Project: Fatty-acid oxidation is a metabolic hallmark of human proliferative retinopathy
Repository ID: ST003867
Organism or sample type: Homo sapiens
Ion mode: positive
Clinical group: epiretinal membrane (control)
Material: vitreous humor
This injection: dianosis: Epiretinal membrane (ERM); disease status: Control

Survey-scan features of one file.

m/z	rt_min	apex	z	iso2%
158.027	8.74	2.4e6	-	-
84.960	8.76	1.4e6	-	-
125.986	8.76	1.1e7	1	-
167.013	8.78	1.5e7	-	-
102.034	8.80	1.6e6	-	-
125.986	8.81	3.7e7	1	-
143.997	8.82	3.1e6	-	-
90.526	8.83	1.6e6	-	-
204.123	8.83	1.2e8	1	1
125.986	8.83	3.8e7	1	1
167.013	8.83	2.0e7	-	-
205.126	8.83	1.1e7	1	1
84.960	8.83	9.3e6	-	-
255.944	8.83	3.1e6	-	-
214.917	8.83	2.9e6	1	2
102.034	8.84	1.8e6	-	-
74.096	8.85	3.3e6	-	-
125.986	8.88	3.3e7	-	-
84.960	8.89	6.8e6	-	-
214.917	8.89	1.8e6	-	-
74.096	8.90	3.1e6	-	-
84.960	8.91	5.8e6	-	-
125.986	8.92	2.4e7	-	-
118.086	8.92	2.0e6	-	-
84.960	8.93	6.4e6	-	-
138.055	8.93	2.2e6	-	-
74.096	8.94	3.2e6	-	-
162.112	8.94	3.0e6	-	-
146.118	8.94	2.9e6	1	-
141.066	8.94	1.4e6	-	-
118.086	8.97	4.5e6	-	-
84.960	8.98	3.2e6	-	-
246.171	8.98	2.4e6	1	-
118.086	9.01	2.9e7	1	-
163.115	9.02	1.5e7	1	1
162.112	9.03	1.9e8	1	1
156.042	9.04	2.5e6	-	-
118.086	9.06	2.5e8	1	-
257.147	9.06	9.0e6	1	-
140.068	9.06	5.8e6	1	-
214.090	9.08	1.4e7	-	-
118.086	9.09	2.2e8	1	-
162.112	9.09	7.6e7	-	-
125.986	9.10	8.7e6	-	-
74.096	9.10	2.8e6	-	-
125.986	9.14	6.9e6	-	-
125.986	9.15	6.1e6	-	-
158.027	9.15	2.5e6	-	-
215.093	9.24	1.3e6	-	-
198.185	9.25	2.2e6	-	-
175.119	9.28	8.2e7	1	-
176.122	9.28	5.6e6	1	-
125.986	9.29	4.1e6	-	-
197.101	9.29	2.1e6	1	-
144.102	9.30	4.6e6	-	-
74.096	9.30	2.9e6	-	-
132.102	9.30	2.1e6	-	-
189.135	9.30	1.8e6	-	-
158.027	9.31	2.8e6	-	-
157.170	9.32	1.7e6	1	-
144.102	9.33	7.3e7	1	-
132.102	9.33	3.7e6	1	-
74.096	9.33	2.9e6	-	-
189.135	9.33	2.6e6	1	-
212.103	9.36	2.3e6	1	-
318.214	9.36	1.4e6	1	-
144.102	9.37	1.3e8	1	-
130.086	9.44	1.6e6	-	-
147.113	9.44	5.2e6	-	-
116.071	9.44	2.2e6	1	28
133.097	9.46	1.3e6	1	-
130.086	9.47	2.0e7	1	-
167.013	9.48	1.6e6	-	-
130.086	9.49	2.9e7	1	-
74.096	9.49	2.7e6	-	-
147.113	9.50	4.0e7	1	-
169.095	9.50	3.8e6	1	1
84.081	9.50	3.0e6	1	-
148.116	9.50	2.7e6	1	-
131.090	9.50	1.9e6	1	-
191.077	9.50	1.8e6	1	-
129.102	9.50	1.6e6	1	-
179.005	9.52	1.4e6	1	-
156.077	9.53	2.6e6	-	-
74.096	9.56	2.6e6	-	-
156.077	9.58	5.8e6	-	-
198.185	9.58	2.2e6	-	-
158.027	9.61	2.7e6	-	-
125.986	9.62	2.5e6	-	-
74.096	9.63	2.6e6	-	-
156.077	9.65	7.6e6	1	-
178.059	9.67	1.6e6	1	-
156.077	9.68	7.4e6	-	-
229.155	9.72	4.3e6	1	1
125.986	9.73	2.2e6	-	-
132.102	9.74	1.7e6	-	-
132.102	9.77	1.9e6	1	-
158.027	9.78	2.5e6	-	-
74.096	9.79	2.7e6	-	-
203.150	9.82	6.0e6	1	-
74.096	9.82	2.6e6	-	-
125.986	9.84	2.2e6	-	-
158.027	9.96	2.6e6	-	-
158.027	10.01	2.5e6	-	-
146.118	10.03	2.1e6	1	-
74.096	10.04	2.5e6	-	-
74.096	10.07	2.5e6	-	-
170.092	10.09	1.4e6	1	-
125.986	10.10	1.9e6	-	-
74.096	10.13	2.6e6	-	-
158.027	10.14	2.7e6	-	-
74.096	10.20	2.5e6	-	-
158.027	10.26	2.7e6	-	-
74.096	10.31	2.5e6	-	-
229.155	10.49	1.8e6	1	1
258.110	10.51	3.7e6	1	1
158.027	10.54	2.5e6	-	-
74.096	10.55	2.4e6	-	-
74.096	10.57	2.5e6	-	-
158.027	10.58	2.7e6	-	-
125.986	10.60	1.6e6	-	-
158.027	10.64	2.8e6	-	-
74.096	10.64	2.5e6	-	-
74.096	10.68	2.5e6	-	-
125.986	10.68	1.7e6	-	-
158.027	10.80	2.8e6	-	-
125.986	10.81	1.6e6	-	-
158.027	10.83	2.8e6	-	-
74.096	10.87	2.4e6	-	-
158.027	10.90	2.7e6	-	-
125.986	10.96	1.6e6	-	-
74.096	10.97	2.4e6	-	-
74.096	10.99	2.4e6	-	-
125.986	11.05	1.5e6	-	-
74.096	11.12	2.4e6	-	-
125.986	11.15	1.5e6	-	-
74.096	11.17	2.4e6	-	-
158.027	11.18	2.8e6	-	-
125.986	11.19	1.5e6	-	-
74.096	11.20	2.5e6	-	-
74.096	11.22	2.4e6	-	-
74.096	11.26	2.4e6	-	-
125.986	11.27	1.5e6	-	-
74.096	11.36	2.5e6	-	-
125.986	11.42	1.5e6	-	-
189.160	11.43	4.1e6	1	-
74.096	11.43	2.3e6	-	-
158.027	11.53	2.9e6	-	-
74.096	11.54	2.3e6	-	-
215.093	11.54	1.6e6	-	-
125.986	11.62	1.4e6	-	-
74.096	11.69	2.3e6	-	-
125.986	11.70	1.5e6	-	-
158.027	11.71	2.9e6	-	-
74.096	11.73	2.3e6	-	-
74.096	11.74	2.3e6	-	-
125.986	11.78	1.4e6	-	-
158.027	11.79	3.0e6	-	-
125.986	11.86	1.4e6	-	-
158.027	11.92	2.8e6	-	-
74.096	11.93	2.3e6	-	-
74.096	11.95	2.4e6	-	-
158.027	11.97	2.9e6	-	-
125.986	12.04	1.4e6	-	-
158.027	12.08	3.1e6	-	-
125.986	12.18	1.3e6	-	-
125.986	12.23	1.4e6	-	-
158.027	12.36	2.9e6	-	-
74.096	12.38	2.3e6	-	-
74.096	12.49	2.2e6	-	-
74.096	12.53	2.3e6	-	-
74.096	12.62	2.2e6	-	-
74.096	12.64	2.2e6	-	-
158.027	12.71	3.2e6	-	-
214.090	12.72	1.6e7	-	-
198.185	12.73	2.1e6	-	-
125.986	12.77	1.3e6	-	-
74.096	12.81	2.4e6	-	-
158.027	12.89	3.2e6	-	-
74.096	12.90	2.3e6	-	-
141.959	12.95	1.3e6	-	-
141.959	13.02	1.4e6	-	-
74.096	13.05	2.2e6	-	-
158.027	13.06	3.3e6	-	-
141.959	13.25	1.5e6	-	-
74.096	13.26	2.3e6	-	-
141.959	13.28	1.4e6	-	-
74.096	13.30	2.2e6	-	-
74.096	13.38	2.2e6	-	-
74.096	13.42	2.2e6	-	-
141.959	13.49	1.6e6	-	-
74.096	13.53	2.2e6	-	-
74.096	13.55	2.2e6	-	-
158.027	13.56	3.1e6	-	-
158.027	13.60	3.0e6	-	-
141.959	13.68	1.7e6	-	-
158.027	13.70	3.2e6	-	-
74.096	13.84	2.0e6	-	-
74.096	13.87	2.2e6	-	-
158.027	13.88	3.1e6	-	-
158.027	13.89	3.2e6	-	-
158.027	14.05	3.1e6	-	-
74.096	14.06	2.2e6	-	-
74.096	14.18	2.1e6	-	-
158.027	14.19	3.2e6	-	-
141.959	14.24	1.9e6	-	-
158.027	14.33	3.0e6	-	-
214.090	14.37	1.7e7	-	-
158.027	14.37	3.3e6	-	-
141.959	14.41	1.8e6	-	-
141.959	14.43	2.0e6	-	-
74.096	14.46	2.0e6	-	-
74.096	14.55	2.1e6	-	-
158.027	14.58	3.2e6	-	-
74.096	14.65	2.1e6	-	-
141.959	14.71	1.8e6	-	-
74.096	14.72	2.1e6	-	-
74.096	14.75	2.1e6	-	-
158.027	14.90	3.2e6	-	-
74.096	14.90	2.2e6	-	-
74.096	14.92	2.0e6	-	-
158.027	14.97	2.9e6	-	-
74.096	15.00	2.0e6	-	-
158.027	15.05	2.9e6	-	-
158.027	15.07	3.1e6	-	-
141.959	15.08	2.0e6	-	-
74.096	15.09	2.1e6	-	-
141.959	15.19	2.1e6	-	-
74.096	15.20	2.1e6	-	-
141.959	15.26	2.0e6	-	-
74.096	15.28	2.1e6	-	-
74.096	15.38	2.1e6	-	-
158.027	15.40	3.2e6	-	-
74.096	15.42	2.2e6	-	-
141.959	15.46	2.2e6	-	-
158.027	15.50	3.2e6	-	-
141.959	15.57	2.2e6	-	-
74.096	15.60	2.0e6	-	-
158.027	15.65	2.8e6	-	-
158.027	15.80	3.1e6	-	-
141.959	15.80	2.1e6	-	-
182.985	15.85	2.1e6	-	-
215.093	15.86	1.7e6	-	-
158.027	15.91	3.3e6	-	-
74.096	15.98	2.0e6	-	-
